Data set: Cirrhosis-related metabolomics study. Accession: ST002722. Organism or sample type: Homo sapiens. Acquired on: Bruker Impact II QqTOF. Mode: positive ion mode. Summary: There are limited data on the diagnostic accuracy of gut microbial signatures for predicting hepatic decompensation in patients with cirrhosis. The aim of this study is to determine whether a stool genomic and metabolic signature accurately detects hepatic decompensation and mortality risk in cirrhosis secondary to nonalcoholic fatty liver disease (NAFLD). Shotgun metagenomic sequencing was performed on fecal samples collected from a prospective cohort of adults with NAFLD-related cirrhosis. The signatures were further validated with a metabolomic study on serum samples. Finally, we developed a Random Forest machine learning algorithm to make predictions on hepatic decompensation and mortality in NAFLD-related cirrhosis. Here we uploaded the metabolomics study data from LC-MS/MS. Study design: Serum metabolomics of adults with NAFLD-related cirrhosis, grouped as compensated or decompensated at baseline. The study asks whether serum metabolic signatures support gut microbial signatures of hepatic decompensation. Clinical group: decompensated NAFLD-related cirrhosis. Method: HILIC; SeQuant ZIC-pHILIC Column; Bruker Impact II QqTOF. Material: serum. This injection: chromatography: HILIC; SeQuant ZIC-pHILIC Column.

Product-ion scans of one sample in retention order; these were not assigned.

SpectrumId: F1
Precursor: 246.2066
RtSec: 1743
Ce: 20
msms:
  - [246.2076, 9999]

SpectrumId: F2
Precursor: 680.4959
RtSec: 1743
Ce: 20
msms:
  - [663.4557, 9999]
  - [664.4588, 5522]
  - [607.3926, 2334]

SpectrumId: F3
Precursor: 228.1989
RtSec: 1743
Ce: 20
msms:
  - [95.0854, 9999]
  - [109.1013, 5288]
  - [67.0534, 4484]
  - [81.0696, 4475]
  - [83.0870, 3198]

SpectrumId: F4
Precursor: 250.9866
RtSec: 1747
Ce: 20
msms:
  - [223.9760, 9999]
  - [241.9878, 8236]
  - [250.9859, 6064]

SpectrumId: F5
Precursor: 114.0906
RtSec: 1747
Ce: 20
msms:
  - [114.0667, 9999]

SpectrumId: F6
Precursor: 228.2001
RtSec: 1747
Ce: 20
msms:
  - [95.0853, 9999]
  - [67.0536, 6039]
  - [109.1012, 4384]
  - [175.1483, 4082]
  - [83.0851, 3513]
  - [97.1016, 2942]
  - [81.0700, 2837]

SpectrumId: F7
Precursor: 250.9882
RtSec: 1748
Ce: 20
msms:
  - [241.9874, 9999]
  - [223.9760, 9896]
  - [196.9657, 7411]

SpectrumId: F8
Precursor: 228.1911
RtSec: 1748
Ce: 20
msms:
  - [95.0857, 9999]
  - [109.1010, 6996]
  - [81.0696, 4177]
  - [97.1005, 2856]
  - [67.0541, 2597]
  - [83.0852, 2544]

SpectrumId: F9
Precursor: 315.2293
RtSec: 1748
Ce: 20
msms:
  - [91.0539, 9999]
  - [315.2328, 9076]

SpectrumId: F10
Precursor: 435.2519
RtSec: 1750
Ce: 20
msms:
  - [433.2405, 9999]

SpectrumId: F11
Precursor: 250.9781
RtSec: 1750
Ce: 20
msms:
  - [223.9768, 9999]
  - [241.9856, 8476]
  - [196.9638, 6401]

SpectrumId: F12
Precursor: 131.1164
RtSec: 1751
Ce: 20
msms:
  - [73.0647, 9999]
  - [86.0959, 4431]

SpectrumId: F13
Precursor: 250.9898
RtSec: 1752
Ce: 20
msms:
  - [223.9763, 9999]
  - [241.9876, 9355]
  - [196.9649, 8651]

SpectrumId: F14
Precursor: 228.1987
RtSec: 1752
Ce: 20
msms:
  - [95.0853, 9999]
  - [109.1007, 6015]
  - [81.0698, 4855]
  - [83.0862, 3322]
  - [67.0543, 3198]

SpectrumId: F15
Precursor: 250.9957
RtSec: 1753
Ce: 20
msms:
  - [223.9761, 9999]
  - [196.9653, 6679]
  - [241.9853, 6020]

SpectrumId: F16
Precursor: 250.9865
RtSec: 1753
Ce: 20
msms:
  - [241.9886, 9999]
  - [223.9765, 9345]
  - [196.9663, 7553]
  - [250.9867, 4619]

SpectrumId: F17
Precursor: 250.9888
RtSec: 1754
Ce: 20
msms:
  - [241.9874, 9999]
  - [223.9758, 9330]
  - [250.9868, 7074]
  - [196.9656, 6630]

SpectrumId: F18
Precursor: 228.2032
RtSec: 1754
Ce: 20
msms:
  - [95.0856, 9999]
  - [109.1012, 5458]
  - [67.0541, 3928]
  - [81.0703, 3884]
  - [69.0698, 2588]
  - [83.0858, 2566]
  - [175.1459, 2510]

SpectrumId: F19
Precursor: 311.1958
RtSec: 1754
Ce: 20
msms:
  - [91.0540, 9999]
  - [311.2003, 9926]

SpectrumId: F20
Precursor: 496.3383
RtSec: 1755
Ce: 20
msms:
  - [496.3424, 9999]
  - [184.0728, 4887]

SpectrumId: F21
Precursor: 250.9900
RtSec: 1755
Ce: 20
msms:
  - [223.9751, 9999]
  - [241.9869, 8061]
  - [196.9623, 5541]
  - [250.9881, 4050]

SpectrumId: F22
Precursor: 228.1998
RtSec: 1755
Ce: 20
msms:
  - [95.0852, 9999]
  - [109.1012, 5009]
  - [81.0703, 3371]

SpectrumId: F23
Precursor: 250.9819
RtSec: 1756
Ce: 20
msms:
  - [223.9762, 9999]
  - [241.9859, 7558]
  - [196.9651, 6171]

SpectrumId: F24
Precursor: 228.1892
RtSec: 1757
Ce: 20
msms:
  - [95.0854, 9999]
  - [81.0696, 6640]
  - [109.1017, 6591]
  - [67.0551, 4592]
  - [83.0857, 3659]

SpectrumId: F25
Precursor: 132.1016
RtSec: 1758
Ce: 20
msms:
  - [73.0644, 9999]

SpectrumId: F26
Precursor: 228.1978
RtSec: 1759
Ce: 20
msms:
  - [95.0856, 9999]
  - [67.0547, 6020]
  - [109.1009, 5698]
  - [81.0700, 5600]
  - [83.0863, 3540]

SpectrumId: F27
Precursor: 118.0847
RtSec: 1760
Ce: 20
msms:
  - [72.0806, 9999]

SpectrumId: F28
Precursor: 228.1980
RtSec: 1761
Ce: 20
msms:
  - [95.0852, 9999]
  - [81.0694, 5532]
  - [97.1011, 4753]
  - [83.0859, 4733]
  - [109.1013, 3984]
  - [67.0539, 3361]

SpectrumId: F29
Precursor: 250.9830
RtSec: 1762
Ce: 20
msms:
  - [241.9871, 9999]
  - [223.9766, 9267]
  - [196.9656, 7377]
  - [250.9847, 4855]

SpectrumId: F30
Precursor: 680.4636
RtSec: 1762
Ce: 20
msms:
  - [663.4557, 9999]
  - [664.4584, 5131]
  - [607.3917, 1655]

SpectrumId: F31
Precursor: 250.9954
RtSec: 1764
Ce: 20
msms:
  - [223.9750, 9999]
  - [241.9867, 6362]
  - [196.9659, 4265]

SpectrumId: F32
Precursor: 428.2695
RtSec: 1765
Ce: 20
msms:
  - [313.2737, 9999]
  - [393.2422, 9384]
  - [155.0103, 5917]
  - [119.0857, 2807]

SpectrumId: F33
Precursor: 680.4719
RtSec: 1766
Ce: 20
msms:
  - [663.4551, 9999]
  - [664.4553, 5590]
  - [607.3901, 2610]

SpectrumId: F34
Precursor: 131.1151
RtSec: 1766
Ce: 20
msms:
  - [73.0648, 9999]
  - [86.0972, 4587]

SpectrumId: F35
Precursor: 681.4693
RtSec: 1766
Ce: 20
msms:
  - [663.4533, 9999]
  - [664.4566, 5161]
  - [607.3914, 2690]
  - [665.4605, 1902]

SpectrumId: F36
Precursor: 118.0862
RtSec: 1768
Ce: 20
msms:
  - [72.0803, 9999]

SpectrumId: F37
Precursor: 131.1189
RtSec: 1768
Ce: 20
msms:
  - [73.0644, 9999]

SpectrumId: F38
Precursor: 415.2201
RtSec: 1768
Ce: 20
msms:
  - [119.0843, 9999]

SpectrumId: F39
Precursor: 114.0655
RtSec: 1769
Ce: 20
msms:
  - [114.0654, 9999]

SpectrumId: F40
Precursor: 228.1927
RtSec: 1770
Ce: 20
msms:
  - [95.0854, 9999]
  - [83.0855, 6640]
  - [109.1006, 5170]
  - [81.0699, 4821]

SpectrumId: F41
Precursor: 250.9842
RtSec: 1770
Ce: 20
msms:
  - [223.9760, 9999]
  - [241.9871, 8720]
  - [196.9654, 4028]

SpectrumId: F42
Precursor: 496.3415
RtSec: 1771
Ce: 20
msms:
  - [496.3403, 9999]
  - [184.0708, 4257]

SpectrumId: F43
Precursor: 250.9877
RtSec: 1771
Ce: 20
msms:
  - [223.9755, 9999]
  - [241.9856, 9130]
  - [196.9645, 6855]
  - [250.9872, 5053]

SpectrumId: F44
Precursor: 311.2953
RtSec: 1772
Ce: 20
msms:
  - [91.0540, 9999]

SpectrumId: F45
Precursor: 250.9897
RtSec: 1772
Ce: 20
msms:
  - [241.9852, 9999]
  - [223.9753, 7763]
  - [196.9664, 6650]

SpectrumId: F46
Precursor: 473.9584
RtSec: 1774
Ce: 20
msms:
  - [473.9613, 9999]

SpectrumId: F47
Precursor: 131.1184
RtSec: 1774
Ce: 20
msms:
  - [73.0647, 9999]

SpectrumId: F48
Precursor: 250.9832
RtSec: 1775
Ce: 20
msms:
  - [223.9766, 9999]
  - [196.9643, 6635]
  - [241.9842, 4797]

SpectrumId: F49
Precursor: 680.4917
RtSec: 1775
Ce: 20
msms:
  - [663.4541, 9999]
  - [664.4550, 5849]
  - [607.3901, 2328]

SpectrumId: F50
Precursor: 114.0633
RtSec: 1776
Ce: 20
msms:
  - [114.0657, 9999]

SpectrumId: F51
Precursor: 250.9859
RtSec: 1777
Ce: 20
msms:
  - [223.9754, 9999]
  - [241.9874, 8212]
  - [196.9654, 6723]
  - [250.9868, 4716]

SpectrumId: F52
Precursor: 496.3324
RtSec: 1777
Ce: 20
msms:
  - [184.0707, 9999]

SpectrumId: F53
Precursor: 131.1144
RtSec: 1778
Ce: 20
msms:
  - [73.0648, 9999]

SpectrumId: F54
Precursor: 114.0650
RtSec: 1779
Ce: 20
msms:
  - [114.0664, 9999]

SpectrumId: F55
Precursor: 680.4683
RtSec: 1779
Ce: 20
msms:
  - [663.4548, 9999]
  - [664.4558, 5810]
  - [607.3954, 2622]

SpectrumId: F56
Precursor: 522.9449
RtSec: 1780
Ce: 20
msms:
  - [184.0726, 9999]
  - [272.9675, 9564]

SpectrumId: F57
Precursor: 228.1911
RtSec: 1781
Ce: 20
msms:
  - [95.0855, 9999]
  - [81.0707, 4987]
  - [83.0856, 4511]
  - [109.1021, 4265]
  - [175.1471, 3447]

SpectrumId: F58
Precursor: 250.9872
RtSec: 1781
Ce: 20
msms:
  - [223.9761, 9999]
  - [241.9867, 6884]
  - [196.9644, 5390]
  - [250.9877, 4826]

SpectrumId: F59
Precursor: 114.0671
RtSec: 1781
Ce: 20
msms:
  - [114.0671, 9999]

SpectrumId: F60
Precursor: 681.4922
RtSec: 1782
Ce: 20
msms:
  - [663.4552, 9999]
  - [664.4563, 5912]
  - [607.3879, 2907]
  - [665.4709, 2104]
